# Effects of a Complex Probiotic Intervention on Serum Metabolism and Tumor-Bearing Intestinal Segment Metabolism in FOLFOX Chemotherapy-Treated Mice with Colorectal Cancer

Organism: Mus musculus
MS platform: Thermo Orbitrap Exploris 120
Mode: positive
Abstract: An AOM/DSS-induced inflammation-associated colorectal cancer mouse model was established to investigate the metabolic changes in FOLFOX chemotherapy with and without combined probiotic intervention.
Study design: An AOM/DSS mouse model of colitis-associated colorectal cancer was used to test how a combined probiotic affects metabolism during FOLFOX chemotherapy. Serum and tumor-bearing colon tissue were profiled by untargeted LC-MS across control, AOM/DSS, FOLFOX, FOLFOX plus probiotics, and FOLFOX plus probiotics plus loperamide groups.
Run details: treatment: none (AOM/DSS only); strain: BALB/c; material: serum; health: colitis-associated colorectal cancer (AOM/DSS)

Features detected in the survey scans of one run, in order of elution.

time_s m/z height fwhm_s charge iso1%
166 172.063 2.3e5 6 - -
166 162.055 2.2e5 6 - -
166 302.160 2.1e5 3 - -
166 150.078 1.9e5 3 - -
166 112.087 1.9e5 19 - -
166 112.062 1.9e5 12 - -
166 188.082 1.8e5 18 - -
166 145.076 1.3e5 8 - -
166 363.145 1.2e5 18 - -
166 206.093 1.1e5 8 - -
166 126.991 1.0e5 10 - -
166 185.071 9.9e4 8 - -
166 75.055 9.8e4 9 - -
166 99.055 8.1e4 19 - -
166 137.107 7.9e4 10 - -
166 166.097 6.9e4 8 - -
166 238.191 6.4e4 5 - -
166 290.269 6.4e4 9 - -
166 429.211 6.0e4 5 - -
166 177.065 5.8e4 5 - -
166 281.090 5.7e4 3 - -
166 128.101 5.1e4 5 - -
167 220.108 2.0e6 10 1 13
167 180.049 1.8e6 4 - -
167 130.086 1.8e6 15 - -
167 233.063 5.4e5 4 - -
167 246.095 4.4e5 3 - -
167 165.066 3.4e5 17 - -
167 174.055 2.2e5 8 - -
167 288.087 1.9e5 14 - -
167 245.066 1.6e5 3 - -
167 237.098 1.5e5 8 - -
167 266.173 1.3e5 14 - -
167 302.064 1.3e5 10 - -
167 379.064 1.2e5 7 - -
167 144.113 1.1e5 12 - -
167 304.061 1.1e5 7 - -
167 345.135 1.1e5 11 - -
167 252.157 9.7e4 6 - -
167 360.127 8.7e4 8 - -
167 174.068 7.7e4 3 - -
167 331.061 7.5e4 8 - -
167 125.107 7.4e4 8 - -
167 332.134 6.8e4 4 - -
167 124.051 6.6e4 10 - -
167 302.103 6.3e4 5 - -
167 252.207 6.2e4 6 - -
167 431.164 6.0e4 5 - -
167 473.135 5.9e4 5 - -
167 250.178 5.8e4 9 - -
167 175.144 5.6e4 5 - -
167 239.100 1.2e6 3 - -
167 122.081 6.9e5 13 - -
167 430.316 6.8e5 3 - -
167 224.113 6.3e5 3 - -
167 140.068 5.1e5 6 - -
167 402.057 4.8e5 3 - -
167 492.089 4.7e5 3 - -
167 244.079 3.4e5 7 - -
167 267.095 3.2e5 3 - -
167 364.177 2.8e5 4 - -
167 363.090 2.2e5 9 - -
167 98.035 2.2e5 3 - -
167 386.124 2.0e5 14 - -
167 393.106 1.8e5 12 - -
167 206.102 1.7e5 4 - -
167 600.094 1.6e5 3 - -
167 114.055 1.5e5 14 - -
167 487.034 1.0e5 6 - -
167 424.050 9.7e4 3 - -
167 216.134 8.4e4 10 - -
167 291.033 8.4e4 5 - -
167 315.087 8.1e4 8 - -
167 477.213 7.6e4 3 - -
167 113.046 6.3e4 8 - -
167 183.077 6.3e4 8 - -
168 582.121 2.5e6 4 1 19
168 176.011 2.4e6 3 1 7
168 435.058 1.9e6 4 1 16
168 383.116 1.7e6 6 1 11
168 220.557 1.2e6 3 - -
168 282.087 1.2e6 3 - -
168 323.040 1.2e6 4 - -
168 566.143 1.1e6 3 1 36
168 419.080 8.4e5 3 - -
168 263.061 8.3e5 5 - -
168 278.574 7.8e5 3 2 17
168 266.036 7.8e5 3 1 18
168 446.099 7.6e5 3 - -
168 384.101 6.8e5 3 - -
168 380.108 5.4e5 2 - -
168 281.071 5.3e5 3 - -
168 244.058 5.1e5 3 2 19
168 191.039 4.6e5 3 - -
168 294.069 3.8e5 3 - -
168 192.055 3.7e5 3 - -
168 421.078 3.5e5 3 - -
168 399.080 3.1e5 5 - -
168 587.131 3.0e5 3 - -
168 300.024 2.7e5 3 - -
168 116.047 2.6e5 3 - -
168 307.062 2.6e5 3 - -
168 301.061 2.5e5 3 2 33
168 115.061 2.5e5 4 - -
168 386.146 2.5e5 4 - -
168 283.086 2.2e5 3 - -
168 292.073 2.1e5 3 - -
168 400.569 2.1e5 3 - -
168 528.141 2.0e5 3 - -
168 182.033 1.9e5 4 - -
168 239.017 1.8e5 3 - -
168 296.021 1.8e5 3 - -
168 212.569 1.7e5 3 - -
168 143.019 1.7e5 3 - -
168 347.150 1.6e5 19 - -
168 323.082 1.5e5 3 - -
168 184.046 1.5e5 7 - -
168 439.073 1.3e5 3 - -
168 342.035 1.2e5 3 - -
168 293.571 1.2e5 3 - -
168 221.059 1.2e5 3 - -
168 339.972 1.1e5 4 - -
168 457.162 8.8e4 13 - -
168 260.139 8.4e4 3 - -
168 210.073 7.8e4 5 - -
168 168.026 7.6e4 4 - -
168 409.112 7.2e4 3 - -
169 282.013 2.2e6 4 1 7
169 279.039 1.5e6 7 1 15
169 151.039 4.1e5 4 - -
169 459.103 3.5e5 5 - -
169 184.003 3.1e5 5 - -
169 348.078 2.6e5 5 - -
169 158.996 2.6e5 5 - -
169 245.150 2.1e5 7 - -
169 339.060 1.5e5 5 - -
169 292.051 1.5e5 3 - -
169 142.976 1.3e5 5 - -
169 254.994 1.2e5 3 - -
169 158.972 1.2e5 24 - -
169 544.118 1.2e5 3 - -
169 187.079 1.0e5 4 - -
169 154.026 9.9e4 3 - -
169 370.041 9.3e4 3 - -
169 188.543 7.7e4 3 - -
169 202.041 6.8e4 3 - -
169 286.107 2.4e5 4 - -
169 212.114 2.2e5 3 - -
169 117.102 2.1e5 9 - -
169 364.055 2.0e5 5 - -
169 218.064 1.8e5 8 - -
169 130.526 1.4e5 3 - -
169 330.098 1.2e5 5 - -
169 139.531 9.6e4 3 - -
169 265.116 8.2e4 7 - -
170 549.803 2.1e6 3 2 54
170 277.090 1.7e6 3 - -
170 259.115 9.4e5 3 - -
170 262.552 7.1e5 3 - -
170 278.077 6.5e5 4 - -
170 541.815 6.0e5 3 2 75
170 274.570 5.8e5 3 - -
170 293.063 4.8e5 3 - -
170 111.017 3.9e5 7 - -
170 256.095 3.8e5 6 - -
170 102.055 3.3e5 7 - -
170 275.089 2.8e5 3 - -
170 294.050 2.6e5 5 - -
170 286.090 2.5e5 7 - -
170 319.103 1.6e5 3 - -
170 103.087 1.5e5 5 - -
170 197.140 9.4e4 8 - -
170 413.084 8.3e4 5 - -
170 191.139 7.3e4 7 - -
171 104.053 2.0e6 6 1 4
171 328.055 9.8e5 3 - -
171 524.096 8.0e5 3 - -
171 346.223 3.8e5 3 - -
171 409.074 3.0e5 14 - -
171 151.058 1.7e5 5 - -
171 264.062 1.6e5 11 - -
171 116.082 1.5e5 9 - -
171 161.129 1.5e5 13 - -
171 202.069 1.5e5 13 - -
171 348.135 1.4e5 3 - -
171 273.005 1.2e5 4 - -
171 203.150 6.9e4 10 - -
171 148.097 1.4e6 3 - -
171 239.100 1.2e6 3 1 10
171 246.134 5.8e5 3 - -
171 102.037 4.4e5 12 - -
171 255.074 4.3e5 4 - -
171 249.085 2.9e5 4 - -
171 115.087 2.9e5 12 - -
171 217.118 2.7e5 4 - -
171 184.074 1.7e5 6 - -
171 129.102 1.6e5 20 - -
171 265.059 1.4e5 12 - -
172 120.048 9.7e5 12 - -
172 221.092 8.3e5 6 - -
172 116.071 7.8e5 12 - -
172 121.040 4.0e5 3 - -
172 236.103 1.9e5 7 - -
172 708.062 1.8e5 3 1 63
172 237.087 1.8e5 5 - -
172 309.166 1.6e5 7 - -
172 170.092 1.5e5 11 - -
172 297.121 1.3e5 5 - -
172 968.584 1.2e5 3 - -
172 183.113 1.1e5 17 - -
172 158.165 7.4e4 16 - -
173 773.077 2.8e6 4 1 21
173 523.049 2.6e6 4 1 14
173 398.033 1.9e6 3 - -
173 751.095 1.8e6 3 1 23
173 163.978 1.6e6 4 - -
173 376.051 1.5e6 3 - -
173 108.011 1.3e6 3 - -
173 876.110 1.2e6 3 1 36
173 89.035 1.2e6 11 - -
173 156.077 9.3e5 6 - -
173 648.063 8.4e5 5 1 38
173 585.555 7.2e5 3 1 42
173 133.097 7.2e5 12 - -
173 127.021 6.1e5 3 - -
173 1018.153 5.3e5 3 - -
173 707.562 5.2e5 3 1 68
173 593.539 4.9e5 5 1 52
173 697.101 4.0e5 3 - -
173 1023.105 3.9e5 3 1 49
173 688.588 3.7e5 3 1 64
173 718.554 3.7e5 3 1 60
173 101.071 3.6e5 10 - -
173 656.046 3.6e5 5 2 45
173 768.122 3.5e5 3 - -
173 832.577 3.5e5 3 - -
173 896.082 3.4e5 3 1 48
173 895.084 3.3e5 3 - -
173 218.093 3.1e5 13 - -
173 710.568 3.1e5 3 1 53
173 833.575 3.0e5 3 - -
173 127.019 2.7e5 3 - -
173 781.061 2.6e5 3 2 59
173 957.591 2.4e5 3 1 86
173 1021.095 2.4e5 3 1 56
173 273.018 2.4e5 3 - -
173 586.056 2.2e5 3 - -
173 150.000 2.0e5 3 - -
173 1020.092 1.9e5 3 - -
173 219.077 1.8e5 6 - -
173 887.098 1.7e5 3 1 83
173 524.371 1.7e5 5 - -
173 541.016 1.6e5 5 - -
173 833.075 1.6e5 3 - -
173 835.583 1.6e5 3 1 85
173 770.567 1.6e5 3 - -
173 266.054 1.5e5 5 - -
173 907.075 1.5e5 3 - -
173 136.062 1.5e5 17 - -
173 777.068 1.4e5 3 - -
173 234.087 1.4e5 11 - -
173 961.596 1.3e5 3 - -
173 958.088 1.3e5 3 2 160
173 906.076 1.3e5 3 - -
173 813.408 1.2e5 3 - -
173 92.017 9.0e4 10 - -
173 812.743 8.4e4 3 - -
173 138.041 8.2e4 10 - -
173 157.097 2.3e6 3 - -
173 143.118 1.8e6 3 - -
173 645.055 6.5e5 3 2 43
173 126.091 5.8e5 3 - -
173 84.081 5.2e5 15 - -
173 646.054 4.4e5 3 - -
173 770.070 4.2e5 3 1 77
173 637.070 3.9e5 3 1 57
173 144.982 3.8e5 13 - -
173 699.577 3.7e5 3 - -
173 700.576 2.8e5 3 - -
173 249.098 2.5e5 5 - -
173 266.075 2.4e5 3 - -
173 824.592 2.3e5 3 1 76
173 762.083 2.0e5 3 - -
173 575.060 1.7e5 3 - -
173 145.097 1.5e5 6 - -
173 895.580 1.4e5 3 - -
173 88.039 1.4e5 4 - -
173 112.051 1.1e5 14 - -
174 582.547 1.3e6 5 1 41
174 171.077 1.0e6 4 - -
174 388.535 1.0e6 3 2 80
174 457.532 9.1e5 3 2 32
174 520.040 7.2e5 4 1 48
174 574.559 5.6e5 4 - -
174 162.076 4.7e5 10 - -
174 789.046 4.7e5 5 - -
174 458.531 4.0e5 3 - -
174 914.060 3.9e5 5 - -
174 160.097 3.7e5 6 - -
174 583.048 3.6e5 3 1 41
174 575.557 3.5e5 3 - -
174 168.044 3.5e5 3 - -
174 404.510 3.4e5 4 - -
174 244.108 3.3e5 8 - -
174 152.071 2.6e5 4 - -
174 274.165 2.5e5 3 - -
174 520.540 2.1e5 3 - -
174 190.082 2.0e5 3 - -
174 227.103 1.9e5 6 - -
174 130.050 1.7e5 8 - -
174 916.058 1.6e5 3 - -
174 144.066 1.5e5 16 - -
174 84.044 1.5e5 15 - -
174 168.066 1.3e5 3 - -
174 74.060 1.3e5 38 - -
174 127.123 1.2e5 8 - -
174 354.145 1.1e5 3 - -
174 228.134 9.9e4 3 - -
175 270.010 2.8e6 3 - -
175 262.552 2.4e6 3 - -
175 398.021 2.1e6 3 1 21
175 180.087 1.2e6 5 - -
175 453.070 1.1e6 3 1 31
175 332.517 1.1e6 3 - -
175 198.097 9.7e5 3 - -
175 397.021 8.9e5 3 - -
175 396.524 8.8e5 2 - -
175 579.082 6.3e5 3 - -
175 288.983 6.2e5 4 - -
175 664.030 5.5e5 5 1 27
175 324.529 4.3e5 2 - -
175 276.155 4.1e5 3 - -
175 271.008 3.7e5 3 - -
175 270.511 3.5e5 3 - -
175 531.027 3.0e5 2 - -
175 99.092 2.9e5 17 - -
175 273.006 2.7e5 2 - -
175 333.515 2.6e5 4 - -
175 330.010 2.5e5 4 - -
175 352.129 2.5e5 5 - -
175 406.012 2.4e5 3 - -
175 160.037 2.2e5 3 - -
175 250.080 2.1e5 6 - -
175 145.050 1.9e5 4 - -
175 306.994 1.6e5 5 - -
175 246.022 1.4e5 7 - -
175 221.064 1.3e5 10 - -
175 178.071 1.2e5 5 - -
175 223.006 1.2e5 6 - -
175 200.044 2.3e6 3 2 14
175 328.055 1.9e6 3 1 19
175 524.096 1.8e6 3 1 16
175 137.071 1.7e6 6 - -
175 290.076 1.7e6 3 - -
175 462.077 1.6e6 3 - -
175 282.013 1.4e6 3 - -
175 204.995 4.5e5 7 - -
175 151.039 2.6e5 3 - -
175 323.040 1.9e5 3 - -
175 399.080 1.8e5 3 - -
175 140.068 1.2e5 4 - -
175 126.055 1.1e5 22 - -
175 595.126 1.1e5 3 - -
175 348.079 1.1e5 3 - -
175 189.018 1.0e5 7 - -
175 579.151 9.3e4 3 - -
175 339.060 8.6e4 3 - -
175 323.000 7.4e4 4 - -
176 390.106 1.3e6 12 - -
176 406.080 1.1e6 14 - -
176 263.074 4.8e5 6 - -
176 74.024 4.6e5 3 - -
176 168.077 2.6e5 10 - -
176 302.085 2.6e5 12 - -
176 307.026 2.6e5 4 - -
176 169.986 2.0e5 4 - -
176 158.996 1.6e5 5 - -
176 185.960 1.5e5 4 - -
176 202.108 1.4e5 3 - -
176 219.019 1.4e5 4 - -
176 184.003 1.2e5 4 - -
176 280.042 1.1e5 4 - -
176 309.042 9.1e4 3 - -
176 191.139 7.4e4 3 - -
177 359.125 5.6e5 14 1 14
177 243.095 5.2e5 3 - -
177 430.162 2.9e5 14 - -
177 153.088 2.6e5 8 - -
177 330.098 1.2e5 4 - -
177 170.080 8.7e4 4 - -
177 203.150 8.6e4 4 - -
177 289.072 8.5e4 3 - -
177 184.046 8.1e4 5 - -
177 144.113 7.0e4 4 - -
177 241.093 6.2e4 3 - -
177 265.116 6.2e4 3 - -
177 186.112 4.8e4 4 - -
177 127.098 1.1e6 18 1 5
177 262.165 5.1e5 4 - -
177 169.059 5.0e5 3 - -
